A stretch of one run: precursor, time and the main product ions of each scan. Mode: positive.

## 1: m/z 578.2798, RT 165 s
221.0880=5
227.1027=8
235.1061=8
267.0933=5
334.1752=7
437.1999=8
481.2306=22
534.2598=18
578.2806=100

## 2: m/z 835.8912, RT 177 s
147.0778=13
213.1283=7
244.1297=100
245.1319=15
324.1193=5
358.1746=9
825.4040=7
827.8845=10
828.9057=5

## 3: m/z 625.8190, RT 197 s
477.9912=5
540.0068=9
541.0095=12
558.0175=3
622.0289=38
623.0303=100
624.0343=19

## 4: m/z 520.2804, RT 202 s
84.0794=4
107.0477=4
112.1106=6
129.0990=4
149.0579=8
206.1173=100
207.1211=12
220.1340=20
235.1418=4
277.1885=14
425.2423=31
426.2491=10
520.2802=46

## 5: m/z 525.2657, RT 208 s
156.0775=5
164.0816=5
194.1170=30
196.1336=19
217.1168=5
239.1375=76
240.1418=12
299.1219=6
333.1952=7
336.1920=16
337.1889=6
358.1679=9
361.1848=13
379.1972=11
396.1881=6
396.2275=23
465.2313=10
466.2231=17
491.2179=4
525.2681=100

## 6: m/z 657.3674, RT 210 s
86.0957=3
113.0718=2
120.0822=3
173.1274=8
201.1176=4
203.0717=2
472.2115=2
501.2691=4
615.2845=4
618.3134=2
657.3666=100

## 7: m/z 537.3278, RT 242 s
72.0796=4
112.0732=4
311.2368=4
319.2429=3
394.3120=35
395.3133=8
411.3389=15
412.3224=23
413.3324=5
429.3483=12
430.3307=16
431.3337=5
447.3557=11
448.3444=30
449.3423=7
465.3721=26
466.3777=6
483.4038=8
500.4241=3
501.4026=24
502.4091=8
518.4310=16
519.4156=100
520.4168=40
521.4282=8
537.3240=25

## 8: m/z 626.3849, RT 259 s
478.9944=4
528.4141=4
541.0116=11
542.0110=4
559.0182=3
622.0156=3
623.0317=100
624.0343=25

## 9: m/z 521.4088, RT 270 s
114.1026=5
159.1188=3
319.2421=5
337.2475=3
408.3325=3
427.2152=5
448.3462=3
449.3737=3
450.3503=8
451.3509=4
501.4077=7
503.4069=7
519.2906=3
519.4139=55
521.4060=100

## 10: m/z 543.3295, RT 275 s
356.2700=3
411.2212=4
428.3505=3
445.3865=4
481.3229=4
525.3167=3
527.2001=4
543.3303=100

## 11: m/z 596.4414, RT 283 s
462.2701=7
596.4430=100

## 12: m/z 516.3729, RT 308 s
89.0575=69
90.0662=26
129.1321=31
133.0845=82
142.9378=100
173.1517=32
177.1129=82
516.3669=100

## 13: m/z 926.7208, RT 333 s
908.7207=3
926.7188=100

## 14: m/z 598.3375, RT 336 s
159.1167=7
162.0545=100
163.0583=16
190.0490=33
191.0526=7
208.0610=52
209.0631=13
319.2426=5
337.2556=9
355.2593=7

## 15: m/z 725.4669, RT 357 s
725.4665=100

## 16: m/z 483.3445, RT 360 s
155.0097=3
299.2581=13
300.2711=3
312.2516=2
437.2648=5
438.2655=2
483.3450=100

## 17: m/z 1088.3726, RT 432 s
467.3521=42
468.3553=13
644.0108=100
645.0086=11

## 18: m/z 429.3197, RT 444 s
165.0890=19
429.3197=100

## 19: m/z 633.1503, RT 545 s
223.0596=4
225.0591=3
287.0042=4
357.0711=6
361.0221=3
633.1487=100

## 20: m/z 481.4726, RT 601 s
184.8886=7
198.1857=9
225.2324=13
226.2166=100
227.2186=15
243.2413=7
281.2950=18
282.2787=92
283.2833=26
299.3062=11
310.3101=7
311.3036=5

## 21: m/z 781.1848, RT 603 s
167.0538=3
223.0624=7
281.0510=4
283.0526=3
285.0075=6
286.0056=4
299.0744=6
300.0683=3
301.0603=5
355.0698=11
356.0698=8
357.0647=9
358.0632=5
361.0292=6
371.1011=4
372.1085=3
373.1029=7
429.0979=3
430.0890=3
431.0918=8
781.1896=100

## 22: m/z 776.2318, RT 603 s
73.0464=8
149.0435=7
207.0307=7
223.0642=34
224.0631=8
267.0005=10
281.0515=24
285.0085=15
297.0816=10
299.0606=31
300.0619=11
301.0595=7
341.0168=15
342.0178=7
355.0700=100
356.0712=26
357.0672=26
359.0281=27
360.0287=14
361.0253=10
371.0995=34
372.1028=15
373.0978=8
415.0377=9
429.0877=28
430.0905=9
445.1195=7
503.1078=8

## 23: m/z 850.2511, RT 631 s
149.0438=4
167.0560=4
223.0638=24
224.0645=4
266.9991=10
281.0512=12
285.0098=14
286.0094=5
297.0816=9
299.0645=24
300.0621=10
301.0600=8
341.0180=17
342.0197=4
355.0687=100
356.0698=32
357.0664=21
359.0288=25
360.0285=7
361.0245=6
371.0998=33
372.1006=12
373.1011=16
429.0889=27
430.0863=8
431.0841=12
445.1193=8
446.1215=7

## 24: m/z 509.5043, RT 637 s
226.2195=11
243.2436=4
253.2625=17
254.2472=92
255.2494=18
271.2739=22
272.2811=5
281.2964=25
282.2803=100
283.2823=28
299.3055=20
300.3083=7
310.3123=14

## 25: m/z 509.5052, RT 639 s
226.2169=24
243.2394=4
253.2643=10
254.2469=77
255.2508=15
271.2729=13
281.2945=15
282.2796=100
283.2812=19
299.3056=10
309.3314=3
310.3110=20
311.3124=4

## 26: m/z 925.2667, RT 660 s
73.0473=6
149.0440=9
223.0618=18
225.0442=7
266.9969=11
281.0516=17
282.0498=5
285.0098=15
297.0845=5
299.0624=20
300.0642=5
341.0177=10
355.0699=100
356.0728=32
357.0642=21
358.0708=5
359.0297=24
360.0274=8
361.0219=5
371.1004=53
372.1042=8
373.0961=12
429.0901=27
430.0880=13
431.0852=7
445.1208=17
446.1229=6
447.1200=5

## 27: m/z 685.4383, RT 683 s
683.5561=2
685.4366=100

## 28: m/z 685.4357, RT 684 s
685.3280=1
685.4349=100

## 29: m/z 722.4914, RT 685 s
495.2630=13
496.2711=3
551.3279=14
607.3901=10
663.4537=10
664.4589=5
685.4366=100
686.4388=26

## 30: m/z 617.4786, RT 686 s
331.9541=4
351.9559=4
393.9687=7
413.9750=4
455.9882=6
475.9937=7
477.9942=6
540.0018=25
558.0159=10
559.5167=100
560.5190=34
561.5203=7

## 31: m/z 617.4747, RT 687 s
125.9927=6
247.9322=5
289.9391=4
331.9547=5
351.9614=5
393.9710=9
413.9756=13
415.9739=7
455.9839=14
457.9905=4
475.9923=10
477.9883=16
540.0067=72
558.0112=19
559.5179=100
560.5180=41
561.5215=7

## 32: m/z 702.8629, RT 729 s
90.9743=5
158.9635=21
226.9509=100
227.9551=4
294.9398=5
362.9256=16
430.9118=6

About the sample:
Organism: Mus musculus
Acquired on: maXis
Time: post-injection day 9
Extract: 50% methanol
Genotype: ChAT-Cre
Treatment: control (no stimulation)
Material: fecal pellet
Latitude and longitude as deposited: 34.15 N, 118.14 W
Method: C18 UHPLC maXis positive
Study: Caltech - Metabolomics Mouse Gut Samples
